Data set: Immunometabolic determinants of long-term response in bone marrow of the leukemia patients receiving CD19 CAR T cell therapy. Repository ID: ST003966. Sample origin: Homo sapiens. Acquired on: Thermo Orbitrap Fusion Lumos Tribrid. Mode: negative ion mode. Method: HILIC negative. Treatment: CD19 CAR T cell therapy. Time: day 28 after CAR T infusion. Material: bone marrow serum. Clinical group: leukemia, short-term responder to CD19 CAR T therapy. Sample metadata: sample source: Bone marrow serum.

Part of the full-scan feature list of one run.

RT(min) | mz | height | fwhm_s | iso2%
2.83 | 349.2022 | 6.5e5 | 14 | -
2.85 | 137.0356 | 1.5e5 | 22 | -
2.85 | 187.0976 | 1.3e5 | 33 | -
2.87 | 143.0350 | 1.7e5 | 12 | -
2.87 | 267.0721 | 1.5e5 | 35 | -
2.88 | 146.0247 | 2.0e5 | 57 | -
2.88 | 132.0383 | 1.3e5 | 36 | -
2.89 | 99.0451 | 1.2e6 | 12 | -
2.89 | 171.0564 | 3.6e5 | 67 | -
2.89 | 87.0105 | 8.8e4 | 18 | -
2.90 | 113.0268 | 8.5e4 | 42 | -
2.92 | 235.1214 | 3.1e5 | 86 | -
2.96 | 152.0434 | 1.1e5 | 30 | -
2.99 | 151.0401 | 1.2e6 | 55 | -
3.03 | 107.0502 | 2.6e5 | 18 | -
3.04 | 207.0399 | 9.3e4 | 36 | -
3.06 | 288.0026 | 1.8e5 | 133 | -
3.07 | 206.0473 | 2.1e5 | 33 | -
3.11 | 143.0713 | 2.9e5 | 31 | -
3.11 | 292.1918 | 1.0e5 | 86 | -
3.11 | 407.1691 | 9.1e4 | 58 | -
3.11 | 306.0443 | 8.9e4 | 28 | -
3.12 | 119.0502 | 2.0e5 | 22 | -
3.12 | 147.0452 | 1.5e5 | 24 | -
3.13 | 233.1547 | 3.1e5 | 168 | -
3.13 | 166.0590 | 2.1e5 | 24 | -
3.17 | 160.9374 | 1.4e5 | 10 | -
3.18 | 140.0465 | 1.2e5 | 14 | -
3.22 | 269.9837 | 1.5e5 | 26 | -
3.22 | 351.2180 | 1.5e5 | 18 | -
3.24 | 103.9567 | 8.1e4 | 76 | -
3.25 | 415.1151 | 1.2e5 | 27 | -
3.27 | 165.0668 | 1.1e5 | 53 | -
3.29 | 101.0264 | 8.8e4 | 24 | -
3.31 | 145.0506 | 1.4e5 | 30 | -
3.33 | 365.1971 | 2.0e5 | 17 | -
3.33 | 187.0612 | 8.1e4 | 24 | -
3.34 | 250.1449 | 1.2e5 | 159 | -
3.37 | 245.9837 | 3.2e5 | 146 | -
3.37 | 138.0560 | 1.9e5 | 20 | -
